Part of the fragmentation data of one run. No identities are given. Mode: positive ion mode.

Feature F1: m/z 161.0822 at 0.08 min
79.0294/138;92.0496/89;93.0448/555;95.0605/195;96.0444/211;107.0604/46;108.0557/66;111.0555/92;119.0343/61;119.0605/195
120.0557/872;121.0636/267;134.0713/200;161.0825/999

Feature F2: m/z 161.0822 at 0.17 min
79.0294/117;92.0497/92;93.0449/586;95.0605/173;96.0444/224;107.0605/62;111.0552/93;119.0338/67;119.0606/182;120.0557/790
121.0636/237;134.0713/202;143.0341/42;161.0825/999

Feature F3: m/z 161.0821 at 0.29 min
79.0292/102;92.0496/79;93.0448/567;95.0605/164;96.0445/182;105.0698/57;108.0557/93;111.0556/102;119.0341/78;119.0606/225
120.0557/893;121.0635/282;134.0712/173;161.0826/999

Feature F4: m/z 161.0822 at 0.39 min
79.0294/107;92.0493/96;93.0448/572;95.0605/177;96.0445/247;107.0605/66;108.0558/84;111.0553/103;119.0342/70;119.0603/202
120.0557/908;121.0636/273;134.0712/199;161.0825/999

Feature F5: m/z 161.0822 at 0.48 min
79.0292/113;92.0495/77;93.0448/544;94.0527/38;95.0605/207;96.0444/229;107.0606/49;108.0556/59;111.0553/97;119.0605/200
120.0557/831;121.0635/257;134.0714/165;161.0824/999

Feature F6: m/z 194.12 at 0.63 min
88.0217/233;107.0492/30;135.0441/479;176.1069/23;194.1176/999

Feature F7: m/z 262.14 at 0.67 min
198.1276/217;200.1433/291;202.0862/171;202.1226/300;216.1021/391;216.1376/446;218.1164/278;244.0966/266;244.1328/999;244.1707/193

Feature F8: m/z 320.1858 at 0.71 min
198.8952/13;216.9061/12;230.1533/9;231.1124/7;274.1085/7;276.1627/9;292.1574/9;292.8992/10;296.8627/23;302.1116/14
302.1427/35;303.0988/7;303.1343/8;320.1861/999

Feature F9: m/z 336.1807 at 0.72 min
80.9716/8;99.0443/7;107.9198/7;110.0601/8;140.0705/9;176.0927/12;272.0927/12;291.0963/9;296.7720/9;318.1031/15
318.1392/15;318.1744/17;336.1810/999

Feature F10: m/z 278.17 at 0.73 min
75.9535/189;115.9639/431;136.1112/284;163.0862/287;214.1226/317;218.1183/397;232.1338/498;234.1480/328;236.0123/225;260.0914/446
260.1295/999;260.1651/298;261.1253/239

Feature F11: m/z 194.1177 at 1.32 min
107.0491/33;135.0442/428;141.9703/23;142.9782/29;148.0753/15;149.0599/22;170.9731/54;176.1077/27;194.1178/999

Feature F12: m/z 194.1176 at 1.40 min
107.0490/24;135.0441/448;141.9703/18;142.9784/31;148.0754/16;149.0596/17;170.9731/50;176.0707/23;176.1069/35;194.1176/999

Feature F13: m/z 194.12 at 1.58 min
107.0494/28;135.0441/392;141.9706/12;142.9781/18;148.0756/13;149.0598/13;166.0864/14;170.9733/32;176.0704/17;176.1074/27
194.1176/999

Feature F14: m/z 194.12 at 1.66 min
107.0491/23;135.0441/347;141.9707/12;142.9783/16;148.0758/15;170.9733/25;176.0698/23;176.1071/26;194.1177/999

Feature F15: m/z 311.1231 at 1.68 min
124.0759/108;136.0757/395;153.1027/163;205.0861/61;247.1064/119;248.0916/154;265.1182/250;266.1034/99;275.1023/158;275.1348/70
293.1129/586;293.1506/173;294.0968/152;311.1240/999

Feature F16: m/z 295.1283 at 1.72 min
120.0809/66;123.0797/46;161.0958/37;232.0973/52;233.1294/41;249.0883/21;249.1258/80;251.1404/39;259.1085/75;277.0815/91
277.1177/345;277.1520/41;278.1034/53;295.1291/999

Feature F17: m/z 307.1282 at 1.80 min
109.0644/10;159.0803/9;173.0966/11;215.1078/20;243.1124/22;245.1288/59;261.0878/10;261.1214/30;263.1392/11;271.1089/37
289.0819/30;289.1182/196;289.1523/26;307.1294/999

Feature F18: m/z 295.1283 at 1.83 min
123.0796/67;161.0965/41;231.1124/41;232.0977/55;233.1288/51;249.1264/62;251.1396/59;259.1102/60;260.0912/36;277.0822/71
277.1182/338;277.1535/45;278.1024/40;295.1291/999

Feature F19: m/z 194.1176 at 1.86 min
107.0491/27;135.0442/430;147.1172/40;148.1119/16;166.0863/27;170.9730/21;176.0703/23;176.1072/41;194.1177/999

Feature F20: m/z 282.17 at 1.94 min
149.0965/50;151.0755/67;170.0815/37;178.0866/89;191.1064/33;194.1176/71;224.0918/93;236.1283/191;240.1234/38;246.1319/42
264.0855/57;264.1239/36;264.1602/34;282.1700/999

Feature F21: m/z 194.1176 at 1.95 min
107.0492/31;135.0441/416;147.1169/60;148.1125/18;166.0864/32;170.9730/18;176.0706/18;176.1069/56;194.1176/999

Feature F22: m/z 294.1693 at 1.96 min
230.0812/7;230.1176/7;232.1336/6;234.1498/28;248.0925/18;248.1292/9;249.1247/17;258.1500/7;266.1028/7;276.0850/26
276.1248/31;276.1613/22;277.1185/15;294.1700/999

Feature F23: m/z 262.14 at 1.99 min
142.0502/209;216.1029/609;244.0974/266;244.1327/999

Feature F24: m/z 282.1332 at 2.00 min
149.0962/94;151.0757/81;178.0866/133;191.1068/72;194.1176/99;224.0923/146;236.0924/62;236.1284/297;240.1223/49;246.1318/96
264.0876/91;264.1231/69;264.1605/55;282.1345/999

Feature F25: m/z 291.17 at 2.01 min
255.1492/36;273.0862/109;273.1238/113;273.1597/856;274.1443/42;291.1716/999

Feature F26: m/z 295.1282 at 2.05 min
138.0914/77;147.0805/43;231.1123/49;232.0969/44;233.1289/46;249.1230/74;250.1075/40;251.1398/46;259.1075/67;277.0822/64
277.1183/281;277.1518/42;278.1006/71;295.1291/999

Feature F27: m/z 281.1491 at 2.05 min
136.0614/9;175.0750/9;189.0904/9;219.1129/11;221.0916/10;235.1066/16;236.0915/10;245.1286/252;263.0647/11;263.1025/49
263.1385/215;264.0864/17;264.1217/20;281.1494/999

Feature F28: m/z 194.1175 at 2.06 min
107.0493/26;135.0442/371;147.1169/75;148.0759/14;148.1120/22;149.0712/12;166.0861/19;170.9734/14;176.0705/21;176.1071/104
194.1177/999

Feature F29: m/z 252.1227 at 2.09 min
101.0597/36;124.0756/46;152.0707/129;164.1435/40;178.0858/55;206.0811/85;206.1165/64;207.1131/39;216.1023/44;234.0782/92
234.1128/999;234.1504/53;235.1092/45;252.1238/744

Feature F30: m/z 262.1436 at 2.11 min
188.1067/6;198.1292/5;200.1439/6;202.1232/6;216.1021/20;216.1393/14;218.1163/6;234.0399/8;244.1329/40;244.1701/5
262.1441/999

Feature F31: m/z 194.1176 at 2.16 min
107.0492/25;135.0442/417;148.1122/25;166.0865/18;170.9732/16;176.0704/20;176.1071/122;194.1178/999

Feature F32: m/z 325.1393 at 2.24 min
124.0758/60;173.0963/56;187.0758/54;220.0974/54;261.1250/73;262.1074/80;279.0876/56;279.1339/98;280.1169/62;289.1162/121
307.0883/114;307.1287/429;308.1108/90;325.1397/999

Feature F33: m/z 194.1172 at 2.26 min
107.0489/22;135.0442/405;148.1122/35;149.0597/12;166.0861/25;176.0704/25;176.1072/150;194.1178/999

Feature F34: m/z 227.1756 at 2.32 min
79.0545/23;96.0809/181;97.0650/11;113.1075/38;114.0915/136;115.0758/11;163.0751/7;167.0707/8;209.1299/8;209.1651/215
227.1758/999

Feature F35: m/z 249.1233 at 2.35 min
175.1117/17;176.1072/19;188.1435/21;203.1204/59;204.1018/24;205.1336/33;214.1226/38;221.1285/21;231.0420/31;231.0803/25
231.1130/328;231.1494/508;232.0960/16;249.1238/999

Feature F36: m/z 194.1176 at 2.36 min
107.0491/20;135.0442/401;148.1119/25;149.0597/29;149.0713/15;166.0865/34;170.9736/15;176.0707/39;176.1071/115;194.1179/999

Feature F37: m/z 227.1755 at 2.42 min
79.0545/15;95.0490/11;96.0809/186;97.0647/11;113.1075/36;114.0915/128;115.0751/11;121.0648/14;135.0804/11;163.0752/15
181.0860/9;209.1305/14;209.1650/234;227.1758/999

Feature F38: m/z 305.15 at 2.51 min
109.0652/22;157.1013/23;159.0806/23;171.1173/19;189.1279/19;213.0916/25;259.1007/25;259.1444/441;261.1236/29;287.0658/36
287.1016/86;287.1385/67;305.1509/999

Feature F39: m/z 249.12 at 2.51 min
175.0746/10;188.1439/11;189.1040/16;192.1379/19;203.0822/14;203.1210/28;204.1016/15;205.1336/13;214.1233/19;231.0842/19
231.1147/76;231.1495/230;232.0966/10;249.1235/999

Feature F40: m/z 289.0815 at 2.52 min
155.1179/131;184.0760/90;227.0818/180;271.0713/999;289.0820/937

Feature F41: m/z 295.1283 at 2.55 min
161.0961/76;189.0900/62;192.1023/65;203.1055/65;231.1126/167;232.0970/81;233.1309/51;249.1228/130;259.1055/50;277.0819/50
277.1181/424;277.1542/85;278.1006/96;295.1290/999

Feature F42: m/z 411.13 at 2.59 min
213.0922/263;259.0961/263;273.1122/236;283.0963/323;285.1131/236;301.1067/446;329.1041/566;347.0766/216;347.1158/641;365.1297/344
375.1105/624;393.1247/949;393.1673/261;411.1321/999

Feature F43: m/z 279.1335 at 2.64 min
122.0716/36;159.0808/26;163.0869/115;173.0959/33;216.1022/29;217.1338/59;233.1320/51;235.1438/33;243.1156/35;261.0863/58
261.1230/204;261.1610/31;262.1064/44;279.1354/999

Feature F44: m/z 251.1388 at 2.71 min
122.0601/40;135.0802/17;140.0707/149;177.0901/24;192.1012/24;205.0980/19;205.1223/18;206.1177/55;207.1135/23;215.1181/18
233.0950/84;233.1289/404;234.1125/82;251.1390/999

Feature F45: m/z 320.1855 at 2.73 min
202.1224/27;230.1172/17;230.1543/168;246.1492/41;258.1487/71;274.1121/16;275.1390/17;276.1603/34;284.1655/16;302.1077/32
302.1419/59;302.1774/20;303.1336/23;320.1861/999

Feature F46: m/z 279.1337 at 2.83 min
122.0706/32;137.0959/37;165.1138/36;173.0961/33;187.0753/32;190.1226/34;233.1278/55;234.1126/44;235.1445/38;261.0876/39
261.1233/226;261.1602/48;262.1072/60;279.1359/999

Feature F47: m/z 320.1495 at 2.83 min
176.1436/27;202.1226/59;202.1585/40;230.1541/496;240.1387/35;256.1346/23;258.1489/201;274.1111/30;275.1395/25;276.1590/81
302.1101/58;302.1422/60;302.1772/28;320.1497/999

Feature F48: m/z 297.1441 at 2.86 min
110.0604/135;163.0755/118;188.1070/166;191.0701/116;205.0850/145;233.0788/154;234.1126/154;252.1229/135;261.1210/156;262.1075/164
279.0961/116;279.1333/513;280.1182/196;297.1448/999

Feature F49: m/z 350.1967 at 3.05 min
124.1123/20;258.1150/16;286.1105/23;286.1808/10;288.1958/22;304.1208/23;314.1046/14;314.1429/13;314.1759/10;332.1160/48
332.1535/26;332.1881/116;333.1452/14;350.1979/999

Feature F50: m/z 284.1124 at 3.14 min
107.0857/155;133.0648/54;151.0757/77;164.1068/39;192.1020/225;194.1182/35;220.0964/90;238.1075/227;248.0923/36;248.1269/36
266.1022/999;266.1453/73;284.1123/381

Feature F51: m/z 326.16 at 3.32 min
88.0395/162;94.0652/98;140.0707/113;166.0863/100;212.0920/150;216.1386/94;262.1086/120;262.1439/111;280.1190/123;280.1541/918
290.1033/101;308.1133/244;308.1493/262;326.1603/999

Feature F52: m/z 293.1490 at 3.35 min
136.0758/50;138.0550/64;138.0914/96;150.0914/134;159.1168/55;187.1116/49;230.1189/54;233.1306/96;247.0979/50;258.1125/167
275.1008/78;275.1388/337;276.1227/191;293.1499/999

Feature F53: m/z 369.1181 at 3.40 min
215.1072/572;217.0861/536;231.1013/564;259.0955/715;277.1073/489;287.0915/763;287.1277/657;305.1027/999;323.1143/728;333.0989/707
333.1356/507;351.1053/915;351.1557/600;369.1165/724

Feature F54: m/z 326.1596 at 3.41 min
88.0394/224;94.0652/105;95.0856/122;126.0550/56;140.0707/105;166.0864/57;186.0762/66;212.0918/44;216.1385/72;234.1489/85
262.1436/65;280.1541/999;308.1487/75;326.1599/985

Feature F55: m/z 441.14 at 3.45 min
271.0969/460;285.1123/443;313.1065/443;315.1229/412;317.1015/451;331.1182/796;341.1026/417;359.1136/714;377.1221/965;387.1027/432
395.1376/417;405.1138/999;423.1269/925;441.1339/465

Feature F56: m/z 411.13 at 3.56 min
227.1068/475;255.1017/468;301.1069/583;319.1182/508;329.1023/654;329.1394/529;347.1137/913;347.1519/515;357.1348/456;365.1248/648
375.1100/497;375.1511/667;393.1133/999;393.1693/676

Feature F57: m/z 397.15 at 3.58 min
227.1070/519;243.1013/474;259.0967/470;269.1173/493;287.1278/706;297.1118/526;315.1229/986;333.0965/552;333.1346/819;343.1182/527
361.1308/906;379.1036/499;379.1459/999;397.1538/733

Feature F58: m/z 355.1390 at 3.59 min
189.0913/480;201.0910/410;203.1065/436;227.1070/416;231.1015/522;245.1171/729;273.1122/895;291.0865/433;291.1229/941;301.1066/417
309.0981/400;319.1185/650;337.1323/999;355.1401/470

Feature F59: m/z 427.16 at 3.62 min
229.1222/550;257.1172/524;299.1273/679;317.1388/570;327.1228/606;345.0965/786;345.1344/999;363.1041/861;363.1484/845;373.1307/619
391.1443/909;409.1128/630;409.1597/722;427.1593/601

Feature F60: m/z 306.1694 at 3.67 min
96.0808/90;205.0861/28;214.0873/16;228.1388/65;256.1332/72;260.1283/23;260.1647/40;262.2166/27;274.1441/151;288.0887/30
288.1251/41;288.1594/147;288.1951/20;306.1699/999

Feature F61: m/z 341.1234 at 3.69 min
173.0965/349;189.0910/523;203.1072/515;215.1069/412;217.0860/468;231.1014/767;249.1116/481;259.0965/751;277.1076/944;295.1172/523
305.1026/705;305.1385/415;323.1132/908;341.1239/999

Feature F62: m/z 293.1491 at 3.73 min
159.1170/108;187.1120/95;201.0907/94;202.1228/183;204.1386/280;229.0858/93;230.1176/110;247.0941/101;247.1429/121;248.1282/492
265.1550/97;275.1369/222;276.1227/225;293.1494/999

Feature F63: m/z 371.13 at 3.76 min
161.0962/406;173.0967/421;189.0909/526;215.1070/637;219.1015/416;243.1021/735;245.1169/439;261.1120/799;271.0963/478;289.1079/999
307.1188/971;317.1033/567;335.1141/905;353.1213/834

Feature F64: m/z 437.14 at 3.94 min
239.1077/228;241.1229/244;253.1228/227;309.1117/222;327.1237/284;345.1347/295;355.1178/350;355.1490/245;373.1261/380;391.1413/306
401.1165/283;419.1299/564;419.1801/362;437.1410/999

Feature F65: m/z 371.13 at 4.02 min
201.0911/546;219.1024/525;243.1016/639;247.0959/586;261.1118/789;271.0961/498;289.1068/967;289.1423/570;307.1172/999;317.1012/544
317.1384/503;325.1282/619;335.1128/956;353.1237/795

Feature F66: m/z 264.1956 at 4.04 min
98.0965/60;107.0857/64;121.1013/201;123.1171/28;124.1122/90;149.0962/48;167.1068/57;218.1179/25;220.2061/30;232.1462/19
246.0760/19;246.1112/50;246.1490/19;264.1959/999

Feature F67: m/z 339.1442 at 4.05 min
173.0964/549;187.1116/500;215.1065/633;229.1227/710;247.0951/532;257.1171/751;275.0919/628;275.1284/955;293.1020/509;293.1408/564
303.1230/852;321.0976/577;321.1371/999;339.1490/987

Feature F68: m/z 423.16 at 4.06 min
285.1122/448;295.1322/610;313.1062/608;313.1435/756;331.1183/445;341.1393/839;359.1133/728;359.1507/875;369.1342/540;377.1187/450
387.1068/442;387.1477/914;405.1196/872;405.1642/999

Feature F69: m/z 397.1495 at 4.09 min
173.0963/357;227.1072/404;241.1227/402;269.1174/518;273.1122/494;287.1279/679;297.1118/414;315.1223/910;333.1339/999;343.1185/433
351.1450/450;361.1299/752;379.1399/789;397.1511/639

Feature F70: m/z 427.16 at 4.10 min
201.0905/440;215.1078/442;285.1116/487;299.1278/741;303.1230/532;317.1385/652;327.1224/763;331.1175/477;345.1345/973;363.1046/503
363.1459/956;373.1291/708;391.1406/999;409.1548/897

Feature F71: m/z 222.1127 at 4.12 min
119.0492/12;131.0857/11;136.0757/27;148.0754/11;149.0962/19;176.1063/37;177.0909/56;178.1227/11;180.1019/13;194.1177/159
204.1021/60;204.1385/55;205.0856/53;222.1127/999

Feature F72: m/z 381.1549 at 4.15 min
229.1223/499;243.1014/428;253.1233/432;257.1168/461;271.1330/584;299.1275/789;317.1019/598;317.1389/912;327.1229/455;335.1505/530
345.1345/785;363.1076/503;363.1474/999;381.1573/908

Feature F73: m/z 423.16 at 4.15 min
253.1234/567;271.1332/468;299.1280/481;313.1070/479;313.1441/744;341.1392/760;359.1132/690;359.1513/932;369.1347/599;377.1646/475
387.1069/452;387.1474/787;405.1192/725;405.1625/999

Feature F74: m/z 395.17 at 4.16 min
241.1225/506;257.1176/471;285.1122/764;303.1230/550;313.1071/591;313.1434/649;331.1181/999;331.1552/688;349.1301/749;359.1132/647
359.1512/726;377.1263/962;377.1635/696;395.1750/985

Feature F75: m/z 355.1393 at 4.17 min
189.0911/419;203.1068/472;217.1220/357;227.1077/393;229.1229/341;231.1019/404;245.1171/680;263.1280/395;273.1123/780;291.1227/999
301.1068/369;309.1341/582;319.1180/819;337.1289/929

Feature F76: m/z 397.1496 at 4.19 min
215.1077/382;227.1073/404;241.1230/432;245.1174/400;269.1173/455;273.1121/426;287.1277/737;297.1117/391;315.1224/896;333.1339/999
351.1461/455;361.1295/844;379.1401/809;397.1464/509

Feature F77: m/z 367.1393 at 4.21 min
203.1066/474;215.1073/454;217.1229/485;231.1020/472;241.1229/481;245.1174/449;259.1328/613;277.1070/432;287.1277/999;305.1018/529
305.1381/921;315.1220/517;333.1337/923;351.1459/993

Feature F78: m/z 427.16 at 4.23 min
109.0650/376;173.0968/362;257.1159/403;285.1124/406;299.1273/759;303.1229/481;317.1386/604;327.1223/590;345.1340/999;363.1458/836
373.1260/550;381.1589/349;391.1376/866;409.1524/790

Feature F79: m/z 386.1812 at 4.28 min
87.0442/624;259.1325/270;287.1273/465;305.1021/287;305.1383/694;315.1225/283;323.1118/270;323.1494/483;333.0964/224;333.1334/745
350.1256/302;351.1074/441;351.1445/999;369.1555/615

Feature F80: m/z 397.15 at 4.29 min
189.0909/320;227.1070/397;241.1226/407;269.1170/483;271.1329/374;273.1119/501;287.1275/692;315.1222/782;333.1334/999;343.1175/428
351.1452/482;361.1288/767;379.1374/756;397.1450/539

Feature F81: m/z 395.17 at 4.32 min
271.1328/409;285.1121/603;285.1480/458;303.1226/552;313.1068/571;313.1431/736;331.1179/999;331.1548/686;349.1294/613;359.1128/571
359.1503/642;377.1239/754;377.1631/724;395.1745/832

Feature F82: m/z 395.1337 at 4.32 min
257.1175/402;271.1315/343;285.1123/515;303.1226/399;313.1064/422;313.1432/602;331.1178/689;331.1548/569;349.1295/484;359.1128/512
359.1505/593;377.1237/644;377.1630/712;395.1335/999

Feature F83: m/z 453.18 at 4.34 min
189.0912/509;211.1126/487;315.1224/486;325.1434/654;343.1548/646;353.1372/650;371.1088/521;371.1502/861;389.1223/489;389.1638/767
399.1453/600;417.1587/999;435.1722/882;447.3450/578

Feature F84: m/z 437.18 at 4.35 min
285.1125/414;313.1435/392;327.1228/585;327.1595/473;345.1339/486;355.1197/581;355.1552/736;373.1244/842;373.1708/621;391.1354/553
401.1251/550;401.1689/443;419.1261/999;419.1848/500

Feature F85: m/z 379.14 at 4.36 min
227.1073/290;255.1008/232;269.1173/361;287.1279/410;297.1118/294;297.1482/330;315.1227/529;315.1594/309;333.1338/421;343.1186/273
343.1554/340;361.1301/547;361.1678/371;379.1391/999

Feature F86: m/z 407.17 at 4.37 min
227.1073/273;255.1383/272;283.1332/251;297.1125/284;297.1485/321;315.1228/327;325.1443/396;343.1180/474;343.1558/455;361.1255/449
371.1515/469;389.1251/435;389.1678/546;407.1741/999

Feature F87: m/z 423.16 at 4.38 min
253.1231/478;269.1178/432;295.1327/494;299.1278/486;313.1433/634;331.1217/448;331.1489/464;341.1390/729;359.1124/457;359.1506/999
377.1177/449;377.1657/515;387.1450/916;405.1582/992

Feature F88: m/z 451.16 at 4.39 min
281.1175/275;295.1334/238;323.1277/265;341.1387/422;359.1507/280;369.1300/421;369.1755/260;387.1451/570;397.1215/250;405.1548/367
415.1327/383;433.1489/629;447.3465/303;451.1608/999

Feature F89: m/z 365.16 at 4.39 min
213.1275/380;229.1221/396;241.1222/380;255.1384/450;273.1131/359;283.1329/499;301.1068/478;301.1437/773;319.1187/457;319.1553/430
329.1392/653;347.1146/570;347.1518/791;365.1638/999

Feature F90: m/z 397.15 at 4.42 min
227.1074/394;241.1222/475;259.1318/386;269.1171/462;271.1331/397;273.1124/434;287.1277/680;315.1223/827;333.1338/999;343.1180/498
351.1453/531;361.1287/736;379.1381/858;397.1462/564

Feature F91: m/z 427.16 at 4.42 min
109.0650/335;227.1076/342;229.1223/343;271.1330/394;299.1272/657;303.1227/411;317.1391/515;327.1228/433;335.1502/319;345.1337/999
363.1458/695;373.1263/532;391.1387/715;409.1522/563

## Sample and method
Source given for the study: environmental samples
Mass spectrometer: Q Exactive
Method: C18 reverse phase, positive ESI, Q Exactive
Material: seawater dissolved organic matter
Latitude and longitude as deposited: 34.85 N, 121.42 W
Extract: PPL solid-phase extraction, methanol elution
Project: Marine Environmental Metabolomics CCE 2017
